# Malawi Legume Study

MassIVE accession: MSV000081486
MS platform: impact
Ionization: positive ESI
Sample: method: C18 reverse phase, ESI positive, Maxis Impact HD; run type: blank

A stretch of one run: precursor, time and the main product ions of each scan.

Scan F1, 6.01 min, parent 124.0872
strong (>30%): 124.0873
weak (<5%): 113.9612

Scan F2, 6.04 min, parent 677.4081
strong (>30%): 365.1435 677.4091
medium (5-30%): 99.0811 210.9005 228.9820 233.8895 238.8971 320.2046 325.0472 337.0988 345.0244 350.9278 366.1423 421.0514 432.9547 439.0402 469.0525 512.2120 521.4975 536.5201 538.5124 564.1966 566.8585 581.9382 584.7294 609.0231 616.5206 618.8737 631.4155 635.2076 645.4555 673.4187 674.4575 675.3263 675.5393 675.8057

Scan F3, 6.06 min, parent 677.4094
strong (>30%): 677.4077
medium (5-30%): 89.0469 124.1201 164.9353 184.0607 205.8874 242.2940 318.8321 337.1096 338.1203 365.1372 366.1390 366.2190 372.1392 389.9164 467.2044 531.0406 531.3174 536.5376 538.5218 563.3810 582.1809 586.5422 631.6589 633.3082 646.5334
weak (<5%): 101.0575 117.0902 264.2723 343.1257 377.7822 391.7886 448.9185 482.0450 537.3975 639.2869

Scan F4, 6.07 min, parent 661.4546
strong (>30%): 661.4511
medium (5-30%): 99.9876 134.9960 148.9965 161.0936 173.1296 262.9236 289.9261 337.1105 338.2607 349.1852 351.2651 429.1381 524.4957 618.9696 658.9300
weak (<5%): 189.0870 285.2446 313.2351 369.2424 381.1965 399.2340 409.2722 417.8033 437.2622 523.5082 563.8759 577.0094 619.4094 620.3024

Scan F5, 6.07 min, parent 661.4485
strong (>30%): 661.4540
medium (5-30%): 117.0891 159.0140 196.9218 264.0389 319.1331 349.1847 522.6422 538.7018 539.2574 594.1456 624.0276 630.0140 640.3369 656.5142
weak (<5%): 140.9939 160.0029 219.0980 228.0462 251.0481 292.2475 317.0740 338.1028 408.0647 420.8757 483.0896 491.2448 519.4709 522.5045 524.4993 524.7392 527.7775 539.0692 560.9872 614.5464 620.9136

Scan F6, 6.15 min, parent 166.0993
strong (>30%): 124.0856 166.0987
medium (5-30%): 85.0390 107.0596 121.0816 144.9890 162.0070
weak (<5%): 125.9837 149.0722

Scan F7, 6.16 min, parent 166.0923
strong (>30%): 124.0870
medium (5-30%): 82.9520 115.9621 123.0926 126.9752 149.0724 162.0092

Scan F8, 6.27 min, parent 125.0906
strong (>30%): 83.0633 84.9633
medium (5-30%): 84.0434 120.9823

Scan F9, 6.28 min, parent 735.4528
strong (>30%): 735.4499
medium (5-30%): 116.0757 184.0711 213.0110 235.1143 244.0428 325.1885 337.1019 350.8972 383.1170 416.0699 535.3649 562.3182 592.7960 689.4365 690.4453 691.4673 694.0513 697.3828 731.5033 732.5208
weak (<5%): 168.0820 172.1023 186.0854 285.1335 400.7126 409.1189 415.9429 419.1269 461.1858 489.0211 576.1125 643.4600 675.2236 704.0647 732.0950

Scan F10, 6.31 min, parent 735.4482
strong (>30%): 735.4532
medium (5-30%): 109.1029 117.0877 184.0725 185.0805 217.9494 219.0518 295.1213 296.9020 383.0420 390.9315 433.8022 456.4801 516.0713 586.1997 591.0927 603.5342 631.3971 661.8987 662.7149 664.7449 687.9992 689.4497 690.4575 732.4860 732.8850 733.3879 733.5275
weak (<5%): 340.9985 351.0694 531.9030 573.3498 586.6709 590.3278 636.1028 731.4824

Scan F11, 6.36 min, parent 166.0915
strong (>30%): 124.0869
medium (5-30%): 84.9595 102.9583 125.0789 126.0706 144.0008 148.0843

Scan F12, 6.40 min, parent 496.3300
strong (>30%): 496.3284
medium (5-30%): 93.0360 102.0554 117.0923 118.0922 170.0302 186.1250 197.0808 203.1317 212.9425 249.1180 260.0489 262.9194 311.1119 313.2754 319.1353 326.2582 337.0819 350.9695 353.3012 357.0761 371.2342 373.2773 375.9433 393.2264 401.9028 417.0132 427.8284 435.2281 441.7551 449.2497 481.1978 482.3761 488.9464 493.3275 493.8330

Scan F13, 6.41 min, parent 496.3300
strong (>30%): 496.3319
medium (5-30%): 85.1027 106.0497 117.0916 121.0291 133.1004 185.0769 186.1232 206.9445 215.1107 223.1304 226.9454 233.1828 273.1827 302.8409 304.8243 314.2782 317.0001 353.0112 367.9729 427.0284 432.0284 445.3856 493.4070
weak (<5%): 128.9564 175.1368 176.1350 263.9583 275.1931 295.1083 336.9108 398.3633 399.1585 435.3007 447.1115 493.2321

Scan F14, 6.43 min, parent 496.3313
strong (>30%): 496.3330
medium (5-30%): 82.0731 88.0398 99.9837 117.0927 175.1328 185.0779 186.1221 203.0197 210.0875 216.1521 228.9653 255.0327 255.1576 255.2113 271.0050 292.2202 313.2790 319.2143 324.2535 326.2668 326.9019 353.3014 367.1768 373.1735 393.2370 411.9963 412.0344 436.9862 467.7980 478.0437 489.0535 493.2217

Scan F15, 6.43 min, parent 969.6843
strong (>30%): 969.6708
medium (5-30%): 164.9392 175.1312 181.0827 185.9628 235.0980 265.0031 267.9381 362.0730 367.4170 370.9064 397.0315 465.5159 491.3417 557.9222 624.9241 640.2618 644.0160 649.4695 689.3115 752.4267 763.8042 784.6180 853.8536 857.0498 920.1394
weak (<5%): 128.9541 158.1225 461.2326 529.2546 567.1285 577.7657 670.1928 795.5451 812.8444 966.7191

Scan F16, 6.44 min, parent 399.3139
strong (>30%): 90.0919 115.9613 119.0843 136.0539 169.0157 207.9713 251.2016 273.1519 281.1309 283.2550 289.9766 297.1437 335.9529 355.9579 387.0027 397.3058 397.4908

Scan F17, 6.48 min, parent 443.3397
strong (>30%): 443.3383
medium (5-30%): 139.0725 179.0706 204.1529 206.8938 217.0295 231.0547 240.9568 255.2579 257.9153 264.2774 274.2459 276.1351 324.6799 354.0867 382.0294 385.2647 389.1711 389.6593 399.2347 420.0266 427.1625 431.8571 441.3334
weak (<5%): 120.0106 204.1322

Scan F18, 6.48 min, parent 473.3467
strong (>30%): 473.3466
medium (5-30%): 101.0954 117.0913 123.0452 151.1153 237.1462 251.0458 251.0820 284.2162 303.9514 324.2470 410.1710 413.2170 420.9992
weak (<5%): 164.9162 255.1169 273.0847 337.2036

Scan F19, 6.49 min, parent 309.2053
strong (>30%): 309.2032
medium (5-30%): 157.1180 182.0256 188.0678 200.9855 227.0958 229.0266 230.1116 247.1636 265.2476 284.2982 290.0751 294.1244 307.1715

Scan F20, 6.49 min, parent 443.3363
strong (>30%): 443.3336
medium (5-30%): 145.0036 145.0402 286.8296 287.8199 304.7409 340.9649 389.1915 427.0668
weak (<5%): 87.0344

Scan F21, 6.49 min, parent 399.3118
strong (>30%): 112.0766 118.9668 125.0842 135.0023 149.0161 168.9972 169.0281 189.0035 197.0234 202.9940 209.0743 210.8591 211.0940 223.0721 227.1233 231.9750 256.9812 271.0250 271.1582 293.0028 296.3020 309.1226 340.1010 341.0963 346.9928 349.8558 355.1720 383.6900 387.8932 397.1612 397.2349 397.2868

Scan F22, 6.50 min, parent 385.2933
strong (>30%): 385.2907
medium (5-30%): 80.9520 104.0092 115.0801 137.0983 188.9246 213.0700 322.9557 367.3272 368.0546 383.2500
weak (<5%): 221.0405 264.2740 265.0056 282.0198 339.0230

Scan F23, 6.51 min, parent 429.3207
strong (>30%): 429.3188
medium (5-30%): 140.1088 226.9561 237.0474 299.0554 380.1837 382.9338 426.3623 427.3022
weak (<5%): 309.9493 326.8718 358.2251 381.8412 385.3589 422.3921

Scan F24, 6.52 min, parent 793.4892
strong (>30%): 793.4960
medium (5-30%): 89.0619 162.0016 203.1307 263.9773 266.2851 286.9853 382.9839 396.8360 538.5149 539.5422 601.5281 745.4908 747.4325 789.5326 790.4022 790.4968 790.5398 790.6039
weak (<5%): 83.0833 177.0844 184.0760 369.9137 386.9044 428.1883 440.9199 488.7630 496.7914 542.7771 621.0535 644.5404 683.1447 700.2457 737.9088 749.2874 749.5073

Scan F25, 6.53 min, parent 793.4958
strong (>30%): 793.4963
medium (5-30%): 87.0460 383.1056 536.5432 647.2991 747.4745 748.5020 789.5168 790.5573
weak (<5%): 133.0846 166.0631 183.0665 184.0695 185.0725 197.0243 248.9318 272.1403 286.1264 353.9397 385.2770 386.0887 394.1651 411.0359 417.2931 452.8561 467.8588 469.1053 476.7635 484.6897 503.2139 538.5145 595.2631 634.2736 731.1274 790.1694 790.2667

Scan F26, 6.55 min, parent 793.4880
strong (>30%): 793.4974
medium (5-30%): 89.0597 184.0780 204.0814 232.9301 244.0737 259.0964 289.2202 300.0026 321.2010 337.1134 359.9256 416.2502 507.7947 538.5414 545.1151 557.2837 650.2946 679.9915 689.0544 744.4736 747.4879 755.0811 758.8842 789.5610 790.5565 790.5959
weak (<5%): 87.0445 177.1112 461.2033 520.5075 619.2981 646.0792 666.8301 712.8881 748.5009

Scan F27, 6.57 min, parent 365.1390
strong (>30%): 365.1389
medium (5-30%): 149.0905 160.0420 181.0876 277.0891 295.2310 307.1879 329.8513 352.1892 362.3099 363.2769
weak (<5%): 244.0273

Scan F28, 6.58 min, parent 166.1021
strong (>30%): 124.0874
medium (5-30%): 81.0443 84.0454 84.9586 85.0371 107.0587 125.0784 141.0664 148.0857
weak (<5%): 126.0705

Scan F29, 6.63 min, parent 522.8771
strong (>30%): 81.0323 117.0914 184.0764 233.1804 234.9309 301.7665 339.2958 341.3052 514.3585 521.3113
medium (5-30%): 104.1087 106.0486 175.1355 177.1151 200.9703 208.0924 211.9926 215.1436 231.0224 231.9229 234.1714 268.0105 305.9045 327.1983 337.2529 354.3055 356.8803 415.2216 437.2310 437.8398 476.9690 503.3622 505.3256 507.7834 508.3026 511.3442

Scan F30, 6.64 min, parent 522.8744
strong (>30%): 81.0315 117.0895 139.1428 156.0595 184.0672 186.1249 215.1481 243.1577 247.9362 259.9707 273.0343 274.1631 276.9207 320.8775 327.1877 335.9734 336.2434 339.2859 341.3066 342.2974 353.3210 354.3047 358.1789 380.9780 421.2812 478.0507 479.1600 487.3746 489.2805 498.8519 503.3227 509.4120 519.8420 520.2515
medium (5-30%): 88.0340 506.2973

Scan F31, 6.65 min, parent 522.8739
strong (>30%): 117.0939 157.1252 175.1325 341.3056 509.4143
medium (5-30%): 111.0405 115.0819 123.0449 177.1438 178.0159 184.0802 208.0228 217.0267 227.1290 229.1240 233.0824 234.9754 242.0349 244.1674 253.0309 253.2505 295.1472 310.9662 325.0424 340.2973 346.9311 352.2892 371.2313 389.8861 425.2991 489.3379 500.7828 503.0692 520.1694

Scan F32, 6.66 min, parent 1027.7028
strong (>30%): 1027.7114
medium (5-30%): 149.0592 203.0717 216.0353 226.9570 273.1712 357.8850 398.7848 399.9255 476.8882 490.0253 500.8619 597.3458 612.8384 714.9549 720.5031 736.2279 739.7004 739.8345 755.2990 820.0253 832.3074 832.9172 874.5715 895.0130 924.7528 932.8074 960.0355 961.2736 983.9424 1023.7528 1024.1078 1024.4049 1025.2045 1025.7145

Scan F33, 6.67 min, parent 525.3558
strong (>30%): 341.3062 525.3524
medium (5-30%): 104.1128 106.0423 135.0056 140.0681 184.0764 191.1673 192.0123 198.9441 208.8926 214.0464 232.9343 248.9731 251.0282 265.1472 317.0228 327.1797 337.2691 339.2926 342.3050 351.9103 352.0995 352.2905 373.9887 384.2449 390.2668 419.2582 421.2690 432.0045 435.3849 496.3218 508.2954 509.3441 509.3981 522.3423

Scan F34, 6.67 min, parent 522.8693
strong (>30%): 88.0425 89.0571 115.0740 130.0342 133.0862 155.0129 157.1043 157.1255 233.1707 244.1681 271.1414 327.2020 341.3033 505.3409 509.3971
medium (5-30%): 81.0165 81.0306 104.1101 128.9539 165.0333 173.0242 177.1166 184.0729 195.1187 207.1108 265.2509 306.9781 314.1927 339.2773 406.9471 419.2631 469.1477 473.2701 508.3042 517.3157 521.2701

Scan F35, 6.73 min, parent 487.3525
strong (>30%): 113.0615 139.0732 183.2008 195.0174 209.0716 221.1195 256.2654 264.2659 299.2534 303.1967 305.9322 306.9828 316.2395 318.1190 364.8100 369.1201 374.9532 379.2235 383.0100 386.0667 394.2382 412.2162 429.1718 444.7488 484.7854 485.3456 485.3972 485.4860

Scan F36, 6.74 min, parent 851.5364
strong (>30%): 851.5341
medium (5-30%): 153.0935 226.1238 670.5715 796.6592 805.5283 806.5369 847.5972 848.5638 849.5787
weak (<5%): 162.1149 197.0752 232.0679 267.9268 301.0002 307.1118 337.0945 337.1212 369.3498 378.9240 445.3033 445.8560 508.8591 533.8515 667.8695 696.8928 736.9878 739.7342 747.4883 802.7876 811.4162 825.9838 848.7545 849.4933 849.6196 849.7825

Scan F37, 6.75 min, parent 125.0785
strong (>30%): 125.0792
medium (5-30%): 83.0637 84.0526 84.9599 107.0603

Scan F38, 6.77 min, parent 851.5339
strong (>30%): 851.5372
medium (5-30%): 87.0434 111.0790 120.9887 168.0258 193.1238 225.1092 259.0004 273.1435 274.0033 283.0200 306.9806 357.2241 370.9772 373.9395 385.1816 426.1766 473.7597 503.8616 582.3277 601.7309 619.2692 645.2910 654.9485 735.4504 747.5002 761.0649 791.7584 805.5081 805.5897 806.5510 847.5882 848.0630 848.5750 848.6500 849.1531

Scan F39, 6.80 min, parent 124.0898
strong (>30%): 124.0873
weak (<5%): 82.0692 83.0604 84.0470 115.9668

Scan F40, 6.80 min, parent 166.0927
strong (>30%): 124.0868
medium (5-30%): 80.9472 83.0607 87.0188 125.0750 126.0771 150.0688
